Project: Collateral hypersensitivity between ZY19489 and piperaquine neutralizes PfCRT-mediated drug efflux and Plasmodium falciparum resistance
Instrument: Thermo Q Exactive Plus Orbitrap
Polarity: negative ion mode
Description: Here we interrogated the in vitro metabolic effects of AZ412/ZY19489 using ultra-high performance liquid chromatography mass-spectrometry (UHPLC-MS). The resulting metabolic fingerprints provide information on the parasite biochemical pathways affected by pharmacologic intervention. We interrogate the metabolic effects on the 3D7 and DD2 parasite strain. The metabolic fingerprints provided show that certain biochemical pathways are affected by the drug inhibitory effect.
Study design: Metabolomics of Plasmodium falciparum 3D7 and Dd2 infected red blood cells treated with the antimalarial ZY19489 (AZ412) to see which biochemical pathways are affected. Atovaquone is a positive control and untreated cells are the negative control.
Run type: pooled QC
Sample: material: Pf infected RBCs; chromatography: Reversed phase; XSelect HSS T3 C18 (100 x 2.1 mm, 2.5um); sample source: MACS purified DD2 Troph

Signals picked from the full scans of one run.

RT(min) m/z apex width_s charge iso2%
14.60 777.952 7.8e4 6 - -
14.60 523.990 7.4e4 6 - -
14.60 853.053 7.0e4 5 - -
14.60 427.020 6.9e4 5 - -
14.61 152.019 2.6e5 27 - -
14.61 194.030 1.2e5 19 - -
14.61 281.122 1.0e5 6 - -
14.61 623.969 8.7e4 7 - -
14.61 133.009 8.6e4 20 - -
14.61 448.005 8.4e4 6 - -
14.61 185.046 7.8e4 13 - -
14.61 289.108 7.3e4 7 - -
14.62 401.016 2.5e5 6 1 -
14.65 221.023 9.5e4 13 - -
14.65 238.038 7.3e4 13 - -
14.66 189.094 2.3e5 7 - -
14.66 115.077 2.2e5 5 - -
14.66 191.090 1.0e5 6 - -
14.66 259.097 8.5e4 6 - -
14.66 261.096 7.2e4 16 - -
14.67 303.084 1.1e5 5 - -
14.67 251.112 8.2e4 7 - -
14.68 286.239 5.2e5 11 1 -
14.69 415.355 3.2e5 12 1 -
14.69 175.061 1.1e5 9 - -
14.69 143.032 8.2e4 2 - -
14.72 304.079 2.6e5 5 1 -
14.73 199.061 2.4e5 8 1 -
14.73 287.078 1.4e5 4 - -
14.76 317.099 8.9e4 5 - -
14.79 196.976 2.4e5 5 - -
14.79 182.989 1.5e5 27 - -
14.79 259.166 8.0e4 10 - -
14.80 158.082 2.0e5 13 - -
14.81 272.114 3.9e5 6 1 -
14.81 228.124 3.4e5 7 1 -
14.81 217.003 3.0e5 69 - -
14.81 410.028 1.3e5 5 - -
14.81 289.068 1.1e5 5 - -
14.82 305.045 5.3e5 6 1 -
14.82 377.136 8.5e4 5 - -
14.83 157.051 2.9e5 7 1 -
14.84 167.108 7.6e4 8 - -
14.85 169.048 7.7e4 61 - -
14.86 196.062 8.1e4 9 - -
14.87 233.159 8.2e4 20 - -
14.87 598.052 6.7e4 6 - -
14.88 303.084 1.9e5 5 - -
14.89 284.114 7.7e4 7 - -
14.91 355.261 2.8e5 9 1 -
14.93 205.072 2.2e5 7 - -
14.93 341.245 7.4e4 54 - -
14.94 300.182 9.1e4 21 - -
14.95 219.087 1.9e5 48 - -
14.95 226.109 8.4e4 18 - -
14.96 343.140 3.3e5 6 1 -
14.96 333.112 1.2e5 5 - -
14.96 224.057 8.0e4 5 - -
14.96 198.150 6.8e4 36 - -
14.99 172.098 6.0e5 64 - -
14.99 156.103 5.9e5 22 - -
14.99 208.134 5.3e5 9 1 -
15.00 151.020 2.1e5 45 - -
15.00 244.156 1.6e5 19 - -
15.01 217.072 5.7e5 6 - -
15.01 152.019 2.8e5 46 - -
15.01 150.024 1.5e5 45 - -
15.02 153.016 3.8e5 46 - -
15.02 220.027 2.0e5 33 - -
15.02 219.028 2.0e5 31 1 87
15.02 238.038 1.3e5 33 - -
15.02 302.161 1.3e5 37 1 -
15.02 304.177 1.2e5 26 1 -
15.02 261.042 1.2e5 28 - -
15.02 457.603 9.3e4 6 2 -
15.02 193.034 7.4e4 33 - -
15.02 203.035 6.7e4 20 - -
15.03 270.135 2.3e5 6 - -
15.03 184.098 1.2e5 49 - -
15.03 179.015 1.0e5 27 - -
15.03 243.171 9.4e4 19 - -
15.04 127.001 7.7e4 61 - -
15.04 160.935 6.8e4 46 - -
15.05 263.035 1.3e5 27 - -
15.05 219.030 1.1e5 31 - -
15.05 251.112 7.0e4 9 - -
15.06 218.031 2.4e5 32 - -
15.06 196.026 1.7e5 34 - -
15.06 226.996 1.3e5 6 - -
15.07 262.038 1.8e5 30 - -
15.07 195.027 1.8e5 41 - -
15.07 217.035 1.5e5 31 - -
15.07 210.077 9.8e4 7 - -
15.07 239.034 9.8e4 34 - -
15.09 237.041 6.7e4 28 - -
15.10 275.150 8.8e4 47 - -
15.12 169.087 5.0e5 9 1 -
15.12 289.166 3.6e5 31 1 -
15.12 194.031 1.9e5 35 - -
15.12 197.023 1.9e5 35 - -
